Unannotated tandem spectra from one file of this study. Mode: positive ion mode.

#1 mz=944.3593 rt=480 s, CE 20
Product m/z | RA
----- | -----
230.077 | 3130
240.134 | 1974
244.092 | 6890
268.129 | 2196
316.113 | 2168
344.120 | 3228
354.177 | 2277
359.119 | 3223
373.135 | 5791
382.172 | 10000
430.156 | 1677
448.167 | 2905
473.162 | 1946
488.162 | 1974
497.199 | 9282
594.215 | 1970
611.242 | 3494
740.284 | 9497

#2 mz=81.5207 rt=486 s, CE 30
Product m/z | RA
----- | -----
53.039 | 1071
54.034 | 928
55.054 | 1085
56.965 | 10000
67.042 | 597
79.054 | 1482

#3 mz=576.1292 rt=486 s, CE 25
Product m/z | RA
----- | -----
236.023 | 1022
254.033 | 1517
327.101 | 1243
353.081 | 849
397.070 | 10000
398.074 | 1132
415.081 | 3264

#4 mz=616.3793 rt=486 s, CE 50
Product m/z | RA
----- | -----
118.086 | 467
153.102 | 503
154.086 | 10000
155.089 | 652
171.113 | 1231
172.097 | 2642
196.144 | 1047
197.128 | 1771
342.202 | 481

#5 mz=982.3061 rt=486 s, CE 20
Product m/z | RA
----- | -----
224.028 | 341
437.145 | 191
469.087 | 381
486.114 | 657
552.172 | 2142
553.175 | 168
566.104 | 306
584.114 | 1896
601.141 | 378
649.188 | 1234
698.157 | 1599
699.160 | 234
778.231 | 1237
779.234 | 168
907.274 | 1115
964.294 | 671
965.287 | 200
982.305 | 10000

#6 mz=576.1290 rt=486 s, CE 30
Product m/z | RA
----- | -----
72.081 | 459
210.043 | 1226
224.029 | 581
228.054 | 430
236.023 | 4031
254.033 | 10000
255.037 | 450
272.044 | 577
327.101 | 5435
328.105 | 488
345.112 | 959
353.080 | 1589
358.059 | 609
371.091 | 723
397.070 | 9961
398.074 | 1041
415.081 | 4109
416.084 | 447

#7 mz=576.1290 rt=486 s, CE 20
Product m/z | RA
----- | -----
397.070 | 10000
398.074 | 1294
415.081 | 3740
416.084 | 420

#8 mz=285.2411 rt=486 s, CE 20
Product m/z | RA
----- | -----
100.112 | 475
117.138 | 172
209.165 | 164
210.149 | 64
213.178 | 136
220.906 | 71
227.175 | 596
276.236 | 68
276.727 | 114
285.241 | 10000

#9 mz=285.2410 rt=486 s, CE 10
Product m/z | RA
----- | -----
239.149 | 56
285.241 | 10000

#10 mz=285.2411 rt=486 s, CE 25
Product m/z | RA
----- | -----
83.085 | 193
100.112 | 3577
101.115 | 177
110.060 | 164
117.138 | 836
209.165 | 995
210.149 | 448
213.178 | 1647
220.906 | 186
227.175 | 2559
276.236 | 183
276.727 | 228
285.241 | 10000

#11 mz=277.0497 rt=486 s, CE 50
Product m/z | RA
----- | -----
56.965 | 10000
105.033 | 798
162.023 | 605
165.022 | 472
180.033 | 1630
181.017 | 915
183.033 | 555
192.033 | 2256
208.005 | 589
210.044 | 5737
228.054 | 952

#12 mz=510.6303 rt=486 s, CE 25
Product m/z | RA
----- | -----
72.080 | 546
209.053 | 784
307.137 | 554
335.067 | 771
395.097 | 424
409.095 | 1559
459.117 | 1508
473.114 | 6494
474.116 | 470
482.119 | 995
493.113 | 1482
502.123 | 10000

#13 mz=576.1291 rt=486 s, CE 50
Product m/z | RA
----- | -----
56.965 | 487
192.033 | 1895
210.043 | 10000
211.047 | 417
228.054 | 3062
236.023 | 1672
254.033 | 4277

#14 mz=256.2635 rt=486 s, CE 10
Product m/z | RA
----- | -----
214.918 | 101
232.928 | 93
239.149 | 160
256.263 | 10000

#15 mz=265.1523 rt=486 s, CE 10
Product m/z | RA
----- | -----
247.242 | 63
265.152 | 10000

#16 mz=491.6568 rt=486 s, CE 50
Product m/z | RA
----- | -----
70.028 | 2180
72.080 | 10000
84.044 | 5806
87.055 | 2559
102.055 | 3623
169.060 | 709
219.076 | 1354
232.084 | 7881
255.029 | 1068
268.076 | 1995
283.023 | 839
286.034 | 900
311.100 | 3120
321.051 | 675
323.102 | 1382
325.098 | 2109
341.113 | 923
463.161 | 854

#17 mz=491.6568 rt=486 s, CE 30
Product m/z | RA
----- | -----
72.080 | 2791
102.054 | 1752
187.071 | 998
240.134 | 1143
311.101 | 981
325.098 | 4565
334.103 | 942
337.150 | 757
358.095 | 1799
376.123 | 2335
390.120 | 1796
399.126 | 815
440.143 | 4624
454.141 | 3699
463.145 | 4182
482.651 | 1788
483.146 | 1848
491.656 | 10000

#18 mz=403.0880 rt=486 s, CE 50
Product m/z | RA
----- | -----
56.964 | 632
95.049 | 1096
105.033 | 10000
106.036 | 482
192.033 | 607
198.050 | 447
210.044 | 2214
224.029 | 1287
228.054 | 502
254.033 | 441
295.102 | 1698
300.081 | 596

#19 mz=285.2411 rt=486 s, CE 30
Product m/z | RA
----- | -----
83.085 | 679
100.112 | 10000
101.115 | 471
110.060 | 560
117.138 | 1449
209.165 | 2407
210.149 | 1221
213.178 | 5117
227.175 | 2871
285.241 | 3071

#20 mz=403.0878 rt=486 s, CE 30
Product m/z | RA
----- | -----
105.033 | 5527
134.060 | 1458
162.055 | 900
216.048 | 453
224.029 | 10000
225.033 | 552
236.023 | 804
254.033 | 1428
260.038 | 509
295.102 | 691
339.092 | 1000
344.071 | 920
377.096 | 693
383.082 | 892

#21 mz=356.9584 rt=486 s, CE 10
Product m/z | RA
----- | -----
88.039 | 384
185.056 | 359
203.066 | 380
231.061 | 431
299.144 | 208
326.903 | 363
327.152 | 248
331.405 | 411
331.655 | 206
341.750 | 407
341.950 | 205
349.754 | 221
349.952 | 766
350.152 | 674
350.352 | 342
353.357 | 736
353.757 | 303
356.958 | 10000

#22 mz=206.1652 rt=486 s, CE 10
Product m/z | RA
----- | -----
205.195 | 55
206.044 | 82
206.081 | 55
206.118 | 94
206.165 | 10000

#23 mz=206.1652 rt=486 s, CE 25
Product m/z | RA
----- | -----
206.165 | 10000

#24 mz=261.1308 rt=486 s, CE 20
Product m/z | RA
----- | -----
86.096 | 198
120.081 | 409
261.131 | 10000

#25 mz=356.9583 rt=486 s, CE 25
Product m/z | RA
----- | -----
70.029 | 1313
72.081 | 4102
86.096 | 5000
88.039 | 8784
98.024 | 993
110.071 | 10000
156.077 | 3484
185.056 | 4260
195.088 | 1036
201.123 | 2861
203.066 | 1482
213.098 | 2859
221.103 | 1257
249.098 | 1757
326.902 | 3052
327.153 | 2242
347.162 | 1512
350.156 | 1310

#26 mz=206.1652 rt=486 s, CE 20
Product m/z | RA
----- | -----
206.165 | 10000

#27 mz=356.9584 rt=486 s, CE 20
Product m/z | RA
----- | -----
72.081 | 2561
86.096 | 4465
88.039 | 10000
110.071 | 5732
156.077 | 2323
185.056 | 5923
201.123 | 4456
203.066 | 2399
213.098 | 1859
231.061 | 1759
249.098 | 1351
299.144 | 1923
326.902 | 9658
327.153 | 7334
327.404 | 1979
331.405 | 1226
347.162 | 1364
350.153 | 1696

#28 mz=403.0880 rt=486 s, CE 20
Product m/z | RA
----- | -----
105.034 | 1641
134.060 | 895
162.055 | 1970
224.029 | 10000
225.033 | 590
254.034 | 464
344.071 | 814
346.066 | 688
383.082 | 3318
384.085 | 449

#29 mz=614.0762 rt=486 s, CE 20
Product m/z | RA
----- | -----
202.047 | 51
224.029 | 349
390.027 | 240
453.027 | 52
614.076 | 10000

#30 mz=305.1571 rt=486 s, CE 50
Product m/z | RA
----- | -----
56.965 | 4377
79.054 | 238
84.960 | 263
91.054 | 286
93.070 | 276
95.049 | 262
98.975 | 247
105.034 | 875
162.023 | 285
180.033 | 624
181.017 | 421
183.033 | 257
192.033 | 1499
196.055 | 262
210.044 | 4565
211.047 | 327
228.054 | 996
305.157 | 10000

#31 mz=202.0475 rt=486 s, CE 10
Product m/z | RA
----- | -----
105.034 | 269
114.972 | 107
131.974 | 120
143.997 | 149
150.007 | 194
158.961 | 98
159.969 | 557
159.992 | 1131
160.964 | 505
162.007 | 412
168.018 | 83
177.980 | 1037
178.002 | 1450
178.975 | 1016
179.003 | 1411
179.995 | 206
196.028 | 102
202.048 | 10000

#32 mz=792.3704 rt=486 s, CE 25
Product m/z | RA
----- | -----
70.065 | 1617
116.071 | 7920
173.092 | 6411
501.230 | 10000
502.234 | 1766
578.260 | 1387
587.265 | 1715
606.771 | 1427
629.326 | 3904
685.805 | 2336
686.305 | 1782
687.315 | 3408
721.322 | 1490
721.824 | 1459
780.700 | 2114
786.365 | 1609
786.699 | 2311
787.032 | 1934

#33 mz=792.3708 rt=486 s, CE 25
Product m/z | RA
----- | -----
70.062 | 1873
74.057 | 1290
116.068 | 7603
135.000 | 1245
173.090 | 5938
501.229 | 10000
502.232 | 2358
587.265 | 2505
606.771 | 1569
629.324 | 3811
630.330 | 1230
685.804 | 1652
686.304 | 1492
687.316 | 2935
694.812 | 1830
721.325 | 1398
780.696 | 1256
786.702 | 1691

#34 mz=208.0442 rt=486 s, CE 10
Product m/z | RA
----- | -----
84.960 | 915
125.986 | 4998
143.997 | 10000
162.007 | 1420
167.013 | 1420

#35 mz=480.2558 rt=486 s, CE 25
Product m/z | RA
----- | -----
72.081 | 1786
86.097 | 10000
87.100 | 435
118.086 | 1112
129.102 | 1192
183.113 | 1130
201.124 | 2717
229.118 | 4692
245.077 | 426
358.161 | 1031
480.250 | 713

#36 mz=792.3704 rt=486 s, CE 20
Product m/z | RA
----- | -----
116.068 | 4739
173.089 | 4844
501.229 | 7769
587.265 | 3020
629.324 | 3809
685.806 | 2164
694.809 | 3879
695.311 | 2484
721.324 | 2578
721.824 | 2554
730.329 | 2345
730.831 | 2098
781.357 | 2312
786.366 | 6050
786.701 | 10000
787.034 | 5532
787.369 | 2354
792.370 | 2820

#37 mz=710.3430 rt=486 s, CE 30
Product m/z | RA
----- | -----
84.081 | 2185
86.097 | 1262
129.103 | 9619
222.124 | 1371
224.029 | 1245
240.134 | 10000
241.138 | 747
258.145 | 2715
270.181 | 1202
327.166 | 1035
335.208 | 1583
345.177 | 1179
353.218 | 2581
357.213 | 1713
371.229 | 5396
372.232 | 880
440.250 | 2117
458.261 | 2512

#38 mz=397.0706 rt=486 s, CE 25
Product m/z | RA
----- | -----
192.033 | 4153
210.044 | 4143
218.012 | 2042
236.023 | 10000
237.027 | 482
254.033 | 4905
327.101 | 2598
397.071 | 607

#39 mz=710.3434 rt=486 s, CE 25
Product m/z | RA
----- | -----
84.081 | 1165
129.103 | 5264
222.124 | 1256
224.030 | 3271
240.135 | 10000
258.145 | 3157
335.208 | 930
345.177 | 1004
353.219 | 2000
357.214 | 1573
371.229 | 6387
372.232 | 951
440.251 | 3381
458.261 | 4558
678.344 | 1614
701.338 | 1954
701.839 | 1075
710.342 | 8018

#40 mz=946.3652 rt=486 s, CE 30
Product m/z | RA
----- | -----
70.028 | 2201
72.080 | 10000
73.084 | 1456
87.055 | 2495
88.039 | 1484
187.071 | 1214
214.118 | 2117
226.082 | 1323
230.077 | 4084
231.080 | 1404
240.134 | 5244
241.137 | 2150
244.092 | 2507
268.129 | 1940
337.150 | 2294
338.153 | 1582
382.171 | 1487
383.176 | 1373

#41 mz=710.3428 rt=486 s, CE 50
Product m/z | RA
----- | -----
70.066 | 3745
84.045 | 715
84.081 | 5747
86.097 | 1943
102.055 | 520
129.103 | 10000
130.106 | 497
139.087 | 638
157.098 | 645
171.113 | 911
183.150 | 1101
187.072 | 658
222.124 | 974
224.030 | 551
224.176 | 1050
240.135 | 1597
270.182 | 560
373.183 | 591

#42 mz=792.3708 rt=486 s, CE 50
Product m/z | RA
----- | -----
60.042 | 1131
70.062 | 10000
74.057 | 3748
84.078 | 2676
116.068 | 5103
127.084 | 1149
129.100 | 2981
141.063 | 917
155.079 | 2981
159.074 | 1334
159.089 | 3135
170.058 | 914
173.090 | 3147
212.101 | 919
224.101 | 1221
242.111 | 1923
298.153 | 943
311.132 | 931

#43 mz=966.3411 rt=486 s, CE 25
Product m/z | RA
----- | -----
224.029 | 264
470.149 | 5703
471.152 | 445
519.180 | 2032
536.206 | 396
585.175 | 424
633.223 | 507
734.271 | 338
762.265 | 623
891.308 | 293
966.340 | 10000

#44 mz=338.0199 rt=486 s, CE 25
Product m/z | RA
----- | -----
105.034 | 2133
125.988 | 1530
161.001 | 1409
179.003 | 1377
206.998 | 2930
209.014 | 8994
220.029 | 10000
224.024 | 3357
225.008 | 1559
234.993 | 1263
238.040 | 3584
248.024 | 8843
251.995 | 3672
265.027 | 5439
266.035 | 5723
273.848 | 2059
291.858 | 964
315.886 | 8047

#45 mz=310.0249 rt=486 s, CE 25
Product m/z | RA
----- | -----
105.034 | 2191
125.988 | 1576
132.982 | 697
161.001 | 1654
179.003 | 1581
191.003 | 2930
194.998 | 649
206.998 | 1519
209.014 | 8320
220.030 | 10000
223.017 | 1119
224.025 | 2896
225.008 | 726
238.040 | 1968
247.017 | 1543
248.025 | 4556
265.027 | 6875
266.035 | 2686

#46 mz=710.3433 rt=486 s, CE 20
Product m/z | RA
----- | -----
129.102 | 280
202.048 | 127
224.030 | 405
240.135 | 745
258.145 | 325
353.219 | 167
357.214 | 151
371.229 | 774
372.233 | 108
437.181 | 159
440.251 | 266
458.261 | 612
678.344 | 352
678.846 | 249
701.337 | 846
701.841 | 644
702.340 | 229
710.342 | 10000

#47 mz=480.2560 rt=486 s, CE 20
Product m/z | RA
----- | -----
72.081 | 1844
86.097 | 10000
87.100 | 477
102.055 | 521
118.086 | 2100
129.102 | 467
183.113 | 977
201.123 | 3169
229.118 | 8569
230.122 | 746
358.161 | 1906
390.027 | 473
457.228 | 485
480.251 | 1621

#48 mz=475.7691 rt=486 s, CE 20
Product m/z | RA
----- | -----
70.027 | 90
80.946 | 262
129.100 | 144
148.058 | 76
178.228 | 54
226.153 | 83
243.096 | 133
245.112 | 620
329.134 | 124
356.181 | 138
402.242 | 164
470.261 | 309
470.507 | 81
470.758 | 269
471.008 | 209
475.769 | 10000

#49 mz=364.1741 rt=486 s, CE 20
Product m/z | RA
----- | -----
276.158 | 10000
364.174 | 536

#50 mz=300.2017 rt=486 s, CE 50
Product m/z | RA
----- | -----
56.965 | 10000
81.070 | 416
89.060 | 9380
162.023 | 1262
163.007 | 456
165.022 | 765
174.023 | 463
180.033 | 1493
181.017 | 1024
183.033 | 479
192.033 | 5571
210.044 | 7563
211.047 | 513
228.054 | 792

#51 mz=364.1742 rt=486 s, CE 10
Product m/z | RA
----- | -----
275.923 | 177
276.158 | 3691
318.925 | 249
341.236 | 197
364.174 | 10000

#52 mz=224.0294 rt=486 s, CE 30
Product m/z | RA
----- | -----
56.965 | 1665
62.982 | 1843
84.960 | 1052
95.049 | 931
105.034 | 6885
113.964 | 10000
131.974 | 8057
132.959 | 1396
141.959 | 1315
155.975 | 4182
158.997 | 1406
159.969 | 2289
176.980 | 1263
177.007 | 2942
177.956 | 2561
180.040 | 869
201.043 | 1189
224.029 | 5571

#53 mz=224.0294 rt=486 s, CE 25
Product m/z | RA
----- | -----
62.982 | 876
105.033 | 3667
113.964 | 4646
131.974 | 3528
141.958 | 1746
155.975 | 2089
156.982 | 843
158.996 | 792
159.969 | 2856
176.980 | 574
177.007 | 1713
177.956 | 1437
179.003 | 581
180.040 | 779
200.973 | 582
201.043 | 930
219.054 | 519
224.029 | 10000

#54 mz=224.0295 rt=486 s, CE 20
Product m/z | RA
----- | -----
62.982 | 221
105.034 | 1221
113.964 | 1050
131.974 | 809
141.959 | 1223
155.975 | 442
156.982 | 385
158.997 | 275
159.969 | 2115
177.007 | 621
177.956 | 294
179.003 | 210
180.040 | 271
199.997 | 286
200.973 | 658
201.043 | 266
219.054 | 181
224.029 | 10000

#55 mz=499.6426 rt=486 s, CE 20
Product m/z | RA
----- | -----
72.081 | 2825
76.039 | 2744
84.044 | 2417
102.055 | 10000
187.071 | 7637
205.082 | 1858
240.134 | 2705
241.082 | 2795
259.092 | 1749
316.114 | 1724
333.084 | 6304
337.151 | 1538
382.172 | 1636
398.107 | 2986
448.130 | 5688
453.120 | 1794
462.127 | 7158
491.132 | 2649

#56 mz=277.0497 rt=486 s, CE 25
Product m/z | RA
----- | -----
105.033 | 620
192.011 | 748
192.033 | 2383
208.006 | 507
210.044 | 6709
218.012 | 734
228.054 | 1306
236.023 | 8105
254.033 | 10000
255.037 | 456

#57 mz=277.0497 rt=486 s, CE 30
Product m/z | RA
----- | -----
105.033 | 634
192.011 | 516
192.033 | 3203
208.005 | 586
210.044 | 10000
228.054 | 1871
236.023 | 3452
254.034 | 4780

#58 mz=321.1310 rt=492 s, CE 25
Product m/z | RA
----- | -----
105.033 | 4973
106.036 | 266
189.043 | 260
192.010 | 285
207.054 | 413
208.006 | 441
233.070 | 1273
236.023 | 360
251.080 | 510
254.033 | 309
277.096 | 1812
279.990 | 449
321.132 | 10000

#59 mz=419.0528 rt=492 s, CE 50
Product m/z | RA
----- | -----
96.957 | 682
105.033 | 721
149.023 | 752
210.044 | 709
214.015 | 545
232.025 | 2172
258.005 | 10000
259.008 | 547
276.015 | 5903

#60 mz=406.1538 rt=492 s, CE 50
Product m/z | RA
----- | -----
56.964 | 2329
105.033 | 561
187.064 | 828
192.033 | 2878
210.044 | 10000
211.047 | 516
211.064 | 859
227.095 | 1133
228.054 | 2078
229.074 | 1124
236.023 | 1083
245.106 | 1039
254.033 | 1758

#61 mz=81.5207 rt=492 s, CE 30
Product m/z | RA
----- | -----
53.039 | 608
56.965 | 10000

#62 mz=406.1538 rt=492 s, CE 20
Product m/z | RA
----- | -----
105.033 | 167
224.029 | 69
227.095 | 65
236.023 | 212
245.106 | 303
254.033 | 368
263.116 | 150
344.153 | 223
346.132 | 81
362.164 | 366
365.981 | 153
380.174 | 76
383.954 | 52
388.143 | 79
406.154 | 10000

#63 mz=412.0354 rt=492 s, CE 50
Product m/z | RA
----- | -----
55.934 | 872
101.963 | 1322
105.033 | 4741
118.065 | 9590
150.984 | 3223
167.002 | 1114
167.986 | 1748
179.003 | 5059
193.990 | 1361
194.997 | 1582
205.990 | 1606
208.005 | 10000
210.043 | 992
212.000 | 995
224.000 | 2130
226.016 | 1132
271.029 | 1177
327.043 | 1049

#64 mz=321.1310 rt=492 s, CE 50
Product m/z | RA
----- | -----
56.964 | 4858
84.959 | 773
95.049 | 1796
100.990 | 823
105.033 | 10000
106.036 | 744
118.065 | 475
119.001 | 3210
137.012 | 2369
145.017 | 676
161.012 | 520
163.027 | 6157
181.038 | 1738
189.043 | 1047
207.054 | 2913
208.005 | 746
210.044 | 724
233.070 | 540

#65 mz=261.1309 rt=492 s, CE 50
Product m/z | RA
----- | -----
55.934 | 761
56.965 | 9370
58.961 | 759
79.054 | 640
84.044 | 739
84.960 | 10000
91.054 | 964
102.970 | 2527
105.034 | 1060
118.065 | 2072
120.081 | 674
120.981 | 1385
129.902 | 658
147.913 | 704
165.924 | 1344
183.934 | 674
210.044 | 713
261.131 | 2114

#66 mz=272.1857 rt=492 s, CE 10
Product m/z | RA
----- | -----
208.005 | 64
213.112 | 221
231.021 | 952
232.025 | 123
248.879 | 54
248.900 | 282
249.009 | 103
266.911 | 161
272.186 | 10000

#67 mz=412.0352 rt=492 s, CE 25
Product m/z | RA
----- | -----
105.033 | 1606
118.065 | 1405
206.998 | 2010
219.021 | 2632
225.008 | 2448
267.034 | 1294
271.029 | 1896
282.045 | 3794
285.044 | 2058
296.060 | 4385
310.040 | 6992
323.048 | 4058
324.053 | 1913
325.063 | 10000
327.043 | 1396
328.050 | 9956
341.058 | 1613
343.074 | 2168

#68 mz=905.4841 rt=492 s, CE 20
Product m/z | RA
----- | -----
175.119 | 627
224.030 | 72
428.225 | 58
445.252 | 856
446.254 | 51
905.484 | 10000

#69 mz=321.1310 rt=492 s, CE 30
Product m/z | RA
----- | -----
105.033 | 10000
106.037 | 605
160.042 | 403
163.028 | 876
189.043 | 833
207.054 | 2698
208.005 | 825
210.044 | 664
233.070 | 3083
251.080 | 2349
254.033 | 673
277.096 | 3369
321.130 | 2490

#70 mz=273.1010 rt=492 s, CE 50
Product m/z | RA
----- | -----
56.965 | 10000
84.959 | 6294
85.028 | 573
102.970 | 1837
105.033 | 2617
120.981 | 1010
150.984 | 1753
164.995 | 645
169.053 | 581
185.048 | 1270
187.064 | 1921
209.085 | 876
210.044 | 994
211.064 | 1108
225.080 | 571
227.095 | 2668
229.075 | 1097
245.106 | 1124

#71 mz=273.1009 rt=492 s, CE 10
Product m/z | RA
----- | -----
192.033 | 150
208.005 | 180
210.044 | 511
228.054 | 87
229.026 | 178
231.021 | 1440
231.899 | 108
231.990 | 90
232.025 | 637
232.928 | 216
233.022 | 1006
233.059 | 231
249.009 | 89
249.910 | 128
250.939 | 116
251.032 | 247
251.070 | 93
273.101 | 10000

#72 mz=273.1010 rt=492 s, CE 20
Product m/z | RA
----- | -----
105.033 | 355
192.033 | 346
203.011 | 436
205.027 | 368
206.010 | 306
208.005 | 2140
209.008 | 611
210.044 | 1276
227.095 | 720
228.054 | 240
231.021 | 728
232.025 | 383
232.928 | 341
233.022 | 584
245.106 | 2466
255.090 | 875
263.117 | 905
273.101 | 10000

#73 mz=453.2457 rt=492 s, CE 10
Product m/z | RA
----- | -----
120.081 | 174
233.165 | 864
234.168 | 109
261.160 | 1412
262.163 | 187
332.197 | 196
445.252 | 211
453.246 | 10000

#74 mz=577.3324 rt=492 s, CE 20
Product m/z | RA
----- | -----
172.096 | 136
236.237 | 76
264.268 | 75
558.560 | 64
577.332 | 10000

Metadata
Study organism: Homo sapiens
Study: Recurrent unidentified spectra of human plasma (consensus spectra)
